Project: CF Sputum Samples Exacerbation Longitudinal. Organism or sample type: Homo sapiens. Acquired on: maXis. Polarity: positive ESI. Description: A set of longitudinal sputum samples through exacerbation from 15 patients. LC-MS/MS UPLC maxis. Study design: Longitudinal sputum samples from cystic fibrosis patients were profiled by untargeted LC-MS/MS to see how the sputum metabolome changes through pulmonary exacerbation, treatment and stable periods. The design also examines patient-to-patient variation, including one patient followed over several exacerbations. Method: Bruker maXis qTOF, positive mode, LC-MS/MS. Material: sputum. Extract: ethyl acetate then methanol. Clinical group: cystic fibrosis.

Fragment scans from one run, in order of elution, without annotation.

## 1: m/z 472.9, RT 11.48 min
{"productMz": [135.0,242.9,159.0,201.0,471.4,340.2,471.3,286.0,199.0,473.3,116.1,131.0,389.3,427.3,233.1,284.9,455.2,217.2,473.2,130.0,204.1,280.9], "intensity": [1000,457,391,384,370,348,341,333,319,319,290,290,290,290,261,261,261,254,254,246,210,210]}

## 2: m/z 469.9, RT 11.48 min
{"productMz": [130.0,159.0,201.0,226.2,359.9,204.2,468.3,181.1,270.0,166.9,199.0,123.1,266.0,198.0,289.2,430.2,287.1,357.2,269.0,468.1,265.9,213.4], "intensity": [1000,480,338,307,273,268,255,251,247,242,242,238,238,225,212,212,195,173,169,169,151,134]}

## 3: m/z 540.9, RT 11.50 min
{"productMz": [201.0,336.9,266.0,538.6,271.0,227.0,277.2,135.0,92.0,369.9,404.9,327.1,337.9,272.9,389.2,254.3,159.0,540.6,268.9,130.0,381.2,407.0], "intensity": [1000,722,402,396,245,242,205,187,178,178,175,166,160,154,151,148,145,145,142,139,139,139]}

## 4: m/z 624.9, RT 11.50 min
{"productMz": [227.0,622.0,216.9,310.0,202.0,266.0,353.1,515.0,520.6,622.1,555.4,243.9,538.8,623.0,341.4,351.0,159.0,311.3,312.3,265.1,352.0,487.1], "intensity": [1000,302,285,253,249,228,217,217,217,217,210,206,206,196,192,189,185,185,182,178,178,178]}

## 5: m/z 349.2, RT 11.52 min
{"productMz": [349.2,143.0,130.0,150.1,230.1,349.1,217.0,196.1], "intensity": [1000,212,203,150,124,105,98,91]}

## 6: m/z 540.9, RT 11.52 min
{"productMz": [201.0,135.0,130.0,538.4,133.0,165.0,227.0,340.2,506.3,266.0,159.0,217.0,437.2,203.0,134.1,230.9,506.9,160.0,399.2,447.3,282.3,349.2], "intensity": [1000,467,299,209,198,186,183,183,167,144,142,142,134,131,121,119,119,116,113,113,108,101]}

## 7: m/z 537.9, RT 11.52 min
{"productMz": [130.0,201.0,227.0,159.0,482.5,240.0,173.0,504.5,202.0,216.9,282.3,267.0,420.9,468.3,130.0,535.3,133.0,203.1,115.0,497.3,135.0,512.8], "intensity": [1000,864,522,462,457,382,317,317,312,302,296,286,286,286,281,276,271,261,256,246,241,236]}

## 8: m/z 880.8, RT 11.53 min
{"productMz": [605.9,608.9,540.9,472.9,362.9,227.0,805.3,498.9,610.9,608.9,676.9,786.8,162.0,663.9,747.5,474.9,735.3,404.9,266.0,817.3,159.0,653.9], "intensity": [1000,922,752,713,682,651,636,589,589,566,550,512,504,504,496,481,481,473,465,457,450,450]}

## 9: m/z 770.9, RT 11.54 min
{"productMz": [227.0,294.9,362.9,430.9,184.1,363.9,228.0,431.9,413.3,557.8,566.9,710.8,433.2,365.1,229.0,457.2,147.0,364.9,432.0,631.6,770.5,499.9], "intensity": [1000,395,388,381,112,97,90,86,77,67,66,64,61,57,56,55,53,52,52,52,51,50]}

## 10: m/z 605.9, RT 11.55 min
{"productMz": [201.0,266.0,227.0,159.0,336.9,282.3,130.0,198.0,538.6,419.3,335.0,93.0,131.0,283.3,244.0,249.2,334.0,365.9,242.0,310.9,605.6,179.1], "intensity": [1000,583,520,395,357,250,225,181,170,154,147,145,132,127,123,123,121,118,116,116,116,114]}

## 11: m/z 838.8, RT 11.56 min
{"productMz": [430.9,227.0,362.9,498.9,294.9,431.9,566.9,429.9,173.1,228.0,420.9,658.7,702.9,184.0,178.2,601.8,216.9,408.1,295.9,150.1,413.1,103.0], "intensity": [1000,934,740,298,243,199,171,129,127,127,127,127,125,120,116,112,110,110,108,106,104,102]}

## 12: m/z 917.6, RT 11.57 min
{"productMz": [917.6,227.0,216.9,768.6,566.9,312.0,271.0,407.0,153.2,917.7,465.2,159.0,585.3,721.5,780.6,838.8,914.7,294.9,575.1,472.9,781.6,582.9], "intensity": [1000,667,292,279,267,258,246,233,229,229,221,213,213,213,213,213,213,208,208,204,200,196]}

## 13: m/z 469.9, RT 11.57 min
{"productMz": [130.0,201.0,159.0,226.9,345.3,361.2,317.1,453.6,470.3,355.3,198.0,277.1,467.5,222.0,336.1,256.1,429.3,295.0,266.0,470.3,133.0,130.4], "intensity": [1000,628,488,337,312,256,251,251,241,236,231,231,231,211,206,196,181,161,151,151,121,95]}

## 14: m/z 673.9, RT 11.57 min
{"productMz": [227.0,201.0,266.0,159.0,130.0,336.9,216.9,401.9,269.0,160.0,91.0,228.0,265.0,504.9,430.9,271.0,362.9,406.0,540.9,458.9,604.6,268.0], "intensity": [1000,956,717,650,617,594,550,522,422,344,339,339,328,322,306,294,289,289,289,278,278,272]}

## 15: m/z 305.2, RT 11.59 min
{"productMz": [305.2,212.2,290.2,303.2,303.1,274.2,184.1,287.2,226.1,229.1,304.9,302.1], "intensity": [1000,320,273,213,209,206,190,190,174,170,111,99]}

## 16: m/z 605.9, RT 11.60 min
{"productMz": [266.0,201.0,336.9,227.0,282.3,130.0,267.0,164.2,535.4,443.3,243.0,603.5,285.1,181.1,230.9,252.9,535.3,482.5,198.0,176.0,539.6,603.4], "intensity": [1000,822,589,582,550,426,326,275,271,256,252,244,240,229,229,225,225,217,213,209,209,202]}

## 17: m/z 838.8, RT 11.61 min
{"productMz": [430.9,362.9,227.0,498.9,566.9,431.9,228.0,432.9,796.8,422.9,151.0,381.0,805.6,173.1,432.2,634.1,587.8,742.4,175.1,294.9,229.0,369.1], "intensity": [1000,844,803,232,172,161,140,120,96,91,89,88,88,86,86,86,83,83,82,82,80,80]}

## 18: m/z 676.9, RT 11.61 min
{"productMz": [201.0,336.9,266.0,135.0,159.0,271.0,227.0,367.9,404.9,270.0,199.0,272.0,267.0,130.0,183.1,608.4,611.0,441.9,450.3,333.9,362.9,240.0], "intensity": [1000,531,450,428,349,318,308,223,220,204,192,182,179,173,173,167,160,157,148,145,145,141]}

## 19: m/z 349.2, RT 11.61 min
{"productMz": [349.2,347.1,235.1,284.1,146.1,145.0,292.1,305.2,347.2,288.2,226.0,344.8], "intensity": [1000,182,173,169,147,140,137,137,134,121,104,101]}

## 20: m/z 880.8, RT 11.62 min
{"productMz": [469.9,430.9,227.0,404.9,362.9,266.0,430.2,159.0,540.9,748.2,880.6,217.1,469.2,362.0,137.1,294.9,336.9,854.5,201.0,311.0,723.5,474.9], "intensity": [1000,883,788,754,531,486,357,352,341,330,324,318,318,307,296,296,296,296,291,285,285,279]}

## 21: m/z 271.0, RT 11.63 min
{"productMz": [135.0,133.0,174.1,257.1,158.2], "intensity": [1000,475,458,381,305]}

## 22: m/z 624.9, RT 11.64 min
{"productMz": [227.0,216.9,201.0,434.9,336.9,217.9,621.9,622.0,254.3,623.1,364.9,353.9,621.6,282.3,354.9,555.5,157.0,341.3,570.9,276.2,159.0,361.9], "intensity": [1000,341,308,230,224,192,192,192,188,188,185,182,182,175,172,172,169,166,162,156,153,153]}

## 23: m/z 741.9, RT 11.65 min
{"productMz": [227.0,266.0,336.9,404.9,362.9,201.0,139.1,268.0,646.2,401.9,197.1,229.1,442.4,267.0,200.0,739.3,202.0,271.0,573.9,420.9,471.9,537.0], "intensity": [1000,783,723,460,346,304,274,266,240,236,228,228,213,209,205,205,202,198,198,194,194,194]}

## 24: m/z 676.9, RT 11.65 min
{"productMz": [266.0,336.9,404.9,227.0,362.9,159.0,474.9,201.0,472.9,407.0,271.0,476.2,430.9,339.0,676.7,293.0,244.9,268.0,228.0,570.9,216.9,337.9], "intensity": [1000,990,915,779,774,507,477,467,457,442,412,382,357,352,337,317,302,302,286,286,281,276]}

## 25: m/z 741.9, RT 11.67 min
{"productMz": [227.0,266.0,336.9,201.0,404.9,401.9,334.0,159.0,430.9,579.4,365.0,472.9,469.9,672.6,638.9,130.0,447.1,257.1,175.0,253.1,538.5,738.5], "intensity": [1000,598,419,347,314,306,269,229,172,159,157,142,135,135,131,124,124,122,118,118,118,114]}

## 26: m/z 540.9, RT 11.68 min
{"productMz": [201.0,135.0,91.0,492.6,271.0,267.0,313.2,227.0,181.2,302.9,537.6,541.2,130.0,159.0,179.1,271.1,146.0,199.0,336.9,482.5,266.0,133.0], "intensity": [1000,942,330,275,259,241,235,231,218,214,214,194,184,177,177,177,173,173,167,163,156,153]}

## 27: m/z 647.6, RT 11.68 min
{"productMz": [647.6,266.0,645.5,408.9,114.1,459.2,645.5,398.9,628.8,248.9,268.3,553.0,584.5,159.0,336.9,407.0,434.9,310.2,381.3,201.0,242.9,371.2], "intensity": [1000,242,240,228,177,153,148,139,134,132,132,129,129,127,125,125,122,120,118,115,115,115]}

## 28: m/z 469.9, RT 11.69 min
{"productMz": [130.0,198.0,159.0,266.0,91.0,308.2,298.9,467.1,226.9,467.3,225.1,182.1,131.0,200.0,201.0,420.9,133.0], "intensity": [1000,598,443,412,340,299,278,263,247,242,237,232,227,206,165,165,72]}

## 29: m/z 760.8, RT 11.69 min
{"productMz": [227.0,422.9,420.9,557.9,184.1,420.9,430.9,488.9,558.9,541.4,757.7,626.9,354.9,451.9,291.2,491.9,514.9,159.0,489.9,540.9,758.6,293.9], "intensity": [1000,828,712,638,563,529,494,489,477,419,419,379,368,368,362,362,362,356,356,351,339,322]}

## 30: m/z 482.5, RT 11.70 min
{"productMz": [482.5,258.3,254.3,282.3,255.3,464.5,482.3,75.3,464.5,130.0,256.3,258.3,259.3,283.2,260.3,269.3,209.1,296.3,466.5,480.3,230.3,301.1], "intensity": [1000,186,174,174,96,95,81,69,65,62,58,57,53,53,52,51,49,47,47,47,42,40]}

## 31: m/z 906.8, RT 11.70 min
{"productMz": [430.9,227.0,362.9,498.9,566.9,634.9,432.9,483.9,568.9,176.0,568.9,649.6,364.9,648.6,294.0,501.9,545.4,565.1,635.8,150.1,636.8,741.4], "intensity": [1000,551,549,353,298,212,190,143,135,120,120,112,110,108,104,104,104,104,104,102,102,102]}

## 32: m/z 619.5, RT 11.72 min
{"productMz": [619.5,617.4,227.0,151.0,421.9,363.9,282.3,399.2,526.8,553.0,293.1,244.0,218.1,239.1,616.6,619.4,159.0,192.0,617.6,266.0,352.9,468.9], "intensity": [1000,350,322,262,231,220,196,196,192,192,189,185,178,178,178,178,171,171,171,157,157,157]}

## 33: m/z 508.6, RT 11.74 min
{"productMz": [508.6,159.0,330.9,130.0,293.0,333.1,506.2,508.3,302.2,261.1,256.3,271.3,195.1,241.1,391.2,400.9,224.3,302.9,240.0,506.6,508.6,266.3], "intensity": [1000,292,161,153,150,150,150,142,137,134,129,129,126,124,118,111,108,108,103,103,100,97]}

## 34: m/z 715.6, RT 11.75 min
{"productMz": [647.6,648.6,645.6,649.6,159.0,242.9,203.3,227.0,243.9,515.5,135.0,439.9,201.0,341.3,455.2,375.0,362.9,713.4,378.9,404.9,240.9,624.8], "intensity": [1000,520,251,211,180,164,144,138,138,128,125,123,121,115,115,113,111,109,107,107,103,103]}

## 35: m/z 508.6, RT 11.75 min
{"productMz": [508.6,393.2,329.2,370.9,363.3,431.3,226.9,237.1,371.2,506.3,333.2,317.2,441.3,286.3,190.2,338.9,271.3,506.2,240.0,140.3,450.5,475.3], "intensity": [1000,120,114,112,109,109,101,98,89,89,87,83,80,78,72,72,69,69,67,63,63,58]}

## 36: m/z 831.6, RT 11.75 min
{"productMz": [831.6,227.0,362.9,647.6,216.9,434.9,728.8,673.9,185.1,422.9,783.9,237.1,420.9,647.5,235.1,245.0,770.9,185.0,424.2,721.5,352.9,692.9], "intensity": [1000,762,228,222,209,203,203,196,190,190,190,187,187,187,177,177,177,174,174,174,170,170]}

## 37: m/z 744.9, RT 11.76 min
{"productMz": [227.0,201.0,362.9,266.0,336.9,271.0,404.9,159.0,341.1,408.0,540.9,177.0,272.0,337.3,338.0,202.0,268.9,135.0,406.9,612.4,458.8,470.9], "intensity": [1000,645,548,473,469,406,372,352,268,264,251,243,243,243,230,218,218,213,213,213,209,209]}

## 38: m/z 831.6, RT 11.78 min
{"productMz": [831.6,227.0,159.0,490.9,422.9,420.9,472.9,597.3,556.3,362.9,630.0,271.0,404.9,430.9,534.9,136.1,206.1,421.9,502.9,727.5,159.0,498.9], "intensity": [1000,320,260,232,184,181,169,169,161,159,159,154,146,146,146,141,141,141,141,139,136,134]}

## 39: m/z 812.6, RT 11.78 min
{"productMz": [150.1,401.9,475.0,227.0,336.9,362.9,228.0,407.0,266.0,91.0,747.5,150.2,404.9,541.9,812.6,151.1,702.9,402.9,430.9,104.8,201.0,203.0], "intensity": [1000,161,150,130,124,101,96,87,86,84,84,79,79,72,72,70,65,64,63,62,62,62]}

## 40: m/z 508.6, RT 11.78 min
{"productMz": [508.6,373.2,248.1,467.3,108.0,471.3,240.3,227.0,453.5,295.1,305.1,358.2,371.2,506.5,237.0,229.7,505.4,508.2,447.3,341.2,298.9,445.4], "intensity": [1000,93,73,68,63,63,62,61,58,56,53,53,53,53,52,51,49,45,44,42,41,41]}

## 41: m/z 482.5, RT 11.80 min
{"productMz": [482.5,464.5,230.2,201.0,258.3,282.3,254.3,480.6,240.3,159.0,394.4,480.4,349.2,266.2,230.1,226.3,274.9,482.3,268.3,301.2,313.1,391.2], "intensity": [1000,144,119,114,106,94,87,83,78,77,68,66,64,62,61,56,56,56,55,53,53,53]}

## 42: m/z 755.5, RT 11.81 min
{"productMz": [619.5,227.0,130.0,620.5,405.3,691.5,549.8,674.8,159.0,269.2,184.1,474.9,594.9,315.2,244.9,491.9,362.9,413.3,282.0,524.8,586.8,613.6], "intensity": [1000,304,245,232,222,219,212,212,209,196,186,183,183,180,177,177,173,173,170,167,167,163]}

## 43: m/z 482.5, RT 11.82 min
{"productMz": [482.5,254.3,255.3,282.3,441.0,243.1,139.1,258.3,140.1,156.2,345.2,286.3,368.4,222.9,262.9,268.3,211.0,394.0,371.3,482.5,480.3,283.3], "intensity": [1000,218,175,143,123,115,113,111,105,101,99,98,96,88,88,88,86,81,76,73,71,69]}

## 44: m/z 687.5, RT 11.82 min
{"productMz": [619.5,685.4,620.5,227.0,687.4,269.2,540.9,242.9,254.9,91.0,281.9,620.7,571.5,403.0,687.6,440.9,621.6,230.9,329.2,430.1,201.0,348.9], "intensity": [1000,632,595,262,232,205,170,168,162,154,154,154,151,149,143,135,135,132,132,130,127,127]}

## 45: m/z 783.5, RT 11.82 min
{"productMz": [647.6,645.5,648.6,184.1,227.0,362.9,781.6,430.9,780.6,159.0,122.1,361.3,650.6,547.3,123.1,626.9,405.0,531.4,556.9,778.0,780.5,240.0], "intensity": [1000,251,249,205,203,167,167,154,150,146,141,137,137,133,131,129,127,116,116,116,116,114]}

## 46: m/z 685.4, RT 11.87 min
{"productMz": [619.5,685.4,620.5,216.9,301.3,683.4,365.1,588.8,619.5,670.6,343.0,316.9,430.9,682.6,556.9,160.0,685.6,411.2,617.8,347.2,226.9,273.2], "intensity": [1000,938,299,268,195,190,158,156,156,153,151,146,146,146,143,140,140,138,138,132,127,127]}

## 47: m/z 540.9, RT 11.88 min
{"productMz": [201.0,135.0,159.0,130.0,538.6,203.0,336.9,227.0,497.4,231.1,334.9,282.3,284.3,506.9,464.5,199.0,492.6,464.3,537.9,541.1,211.0,277.2], "intensity": [1000,400,393,290,200,163,154,144,144,132,124,117,117,117,115,112,112,107,105,102,100,100]}

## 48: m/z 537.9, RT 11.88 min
{"productMz": [201.0,159.0,150.1,130.0,198.0,226.9,210.1,492.3,222.0,397.8,264.2,135.0,254.3,492.5,477.3,148.0,267.0,313.3,216.0,298.3,438.9,536.4], "intensity": [1000,606,585,508,409,389,301,295,290,290,270,254,249,244,238,233,218,218,207,207,207,207]}

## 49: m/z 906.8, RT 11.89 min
{"productMz": [430.9,227.0,362.9,566.9,363.9,228.0,294.9,647.6,634.9,499.9,295.0,431.9,524.9,506.9,381.3,670.8,702.9,136.0,770.6,174.9,135.0,498.9], "intensity": [1000,433,375,279,236,226,194,175,166,144,117,109,105,102,100,100,98,96,96,93,91,88]}

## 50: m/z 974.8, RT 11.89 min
{"productMz": [227.0,430.9,362.9,498.9,634.9,566.9,648.6,216.9,634.8,647.6,289.2,201.0,283.1,352.9,364.9,567.9,229.0,647.9,702.9,906.9,363.9,433.0], "intensity": [1000,745,674,616,553,412,325,318,310,255,243,224,216,216,216,216,208,208,208,208,196,196]}

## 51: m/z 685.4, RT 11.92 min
{"productMz": [685.4,227.0,619.5,482.4,620.5,336.9,294.9,242.9,298.9,362.9,150.1,475.3,261.1,522.6,271.0,162.9,200.2,683.4,615.5,462.9,415.1,433.2], "intensity": [1000,652,600,400,381,329,319,305,305,276,271,271,267,257,243,238,233,233,229,224,219,214]}

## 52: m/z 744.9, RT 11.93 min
{"productMz": [227.0,336.9,469.9,475.0,266.0,404.9,540.9,608.9,201.0,430.9,268.9,305.1,472.9,269.0,744.7,539.9,566.9,542.9,596.4,674.5,679.4,537.9], "intensity": [1000,965,528,467,458,424,375,319,297,292,288,262,262,258,253,240,236,231,231,227,223,214]}

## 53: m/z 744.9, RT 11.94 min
{"productMz": [404.9,472.9,362.9,227.0,608.9,401.9,469.9,430.9,739.2,201.0,184.1,405.9,475.0,655.2,742.6,540.9,294.9,676.8,159.0,603.6,289.2,537.9], "intensity": [1000,946,687,654,530,487,427,422,362,357,351,335,330,330,324,319,313,308,303,303,292,292]}

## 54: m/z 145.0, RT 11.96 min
{"productMz": [104.0,134.0,106.0,124.0,122.0,132.0,132.1,104.6,132.1,124.1,106.0], "intensity": [1000,949,888,742,590,399,281,135,135,90,45]}

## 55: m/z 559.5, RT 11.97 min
{"productMz": [559.5,227.0,218.9,227.0,91.0,201.0,216.9,480.9,153.0,135.0,159.0,107.0,529.0,380.9,425.2,557.4,557.5,217.1,494.5,288.0,556.5,203.9], "intensity": [1000,353,125,94,91,85,85,85,84,82,79,78,78,76,76,76,69,67,67,66,65,63]}

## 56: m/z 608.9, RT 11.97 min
{"productMz": [201.0,271.0,282.3,227.0,159.0,336.9,266.0,135.0,164.1,244.9,608.7,447.8,270.3,268.3,283.3,520.6,337.2,268.9,606.4,122.1,198.0,349.2], "intensity": [1000,424,352,281,240,232,153,149,133,133,131,130,128,116,106,106,104,103,103,101,101,101]}

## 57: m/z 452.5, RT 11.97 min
{"productMz": [452.5,197.1,227.0,284.3,141.0,159.0,452.7,404.1,257.3,317.1,174.0,201.0,450.3,243.1,228.2,257.9,253.9,450.4,230.1,133.0,413.3,450.3], "intensity": [1000,141,137,127,123,123,123,116,113,111,99,97,97,94,92,92,85,83,76,73,73,73]}

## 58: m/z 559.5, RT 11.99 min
{"productMz": [559.5,227.0,159.0,201.0,344.9,330.9,216.9,312.9,366.9,281.1,308.9,557.4,230.9,183.1,217.9,447.3,559.6,249.2,355.0,411.3,337.2,471.0], "intensity": [1000,163,135,101,70,67,64,62,60,57,57,57,55,53,53,51,51,48,46,46,45,45]}

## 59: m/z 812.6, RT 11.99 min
{"productMz": [150.1,227.0,404.9,469.9,266.0,472.9,362.9,401.9,184.1,151.1,337.0,336.9,540.9,647.6,159.0,271.0,751.5,430.9,542.9,465.2,407.0,434.9], "intensity": [1000,165,152,149,137,134,132,127,126,120,119,109,107,101,98,96,82,81,77,75,74,72]}

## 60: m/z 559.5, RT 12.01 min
{"productMz": [559.5,227.0,159.0,343.0,403.4,557.1,413.3,229.0,557.5,559.1,406.9,173.1,81.2,205.1,401.9,229.0,355.2,231.9,245.9,557.4,201.0,225.1], "intensity": [1000,169,145,85,71,71,70,67,65,65,60,59,58,58,58,56,56,55,53,53,52,52]}

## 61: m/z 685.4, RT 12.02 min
{"productMz": [685.4,227.0,159.0,150.1,362.9,402.0,283.0,367.9,430.9,620.4,167.1,620.6,241.1,459.3,683.4,315.2,385.1,310.9,469.9,201.0,266.0,409.2], "intensity": [1000,474,321,318,245,230,226,219,219,215,208,204,197,190,190,186,186,182,182,179,175,175]}

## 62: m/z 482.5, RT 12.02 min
{"productMz": [482.5,464.5,254.3,323.9,482.3,146.0,259.3,253.1,462.3,414.3,282.3,159.0,362.9,267.0,462.4,466.5,480.6,130.0,141.0,180.1,353.0,442.3], "intensity": [1000,212,204,179,165,156,148,145,145,134,129,126,123,120,117,117,117,115,115,115,115,112]}

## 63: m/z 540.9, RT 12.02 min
{"productMz": [201.0,135.0,538.6,227.0,482.5,135.0,501.5,130.0,194.1,282.3,420.9,205.1,267.0,211.7,283.3,267.0,198.0,266.0,308.9,329.0,150.1,281.3], "intensity": [1000,762,394,275,249,242,230,227,227,216,216,204,204,197,193,190,186,186,186,186,175,175]}
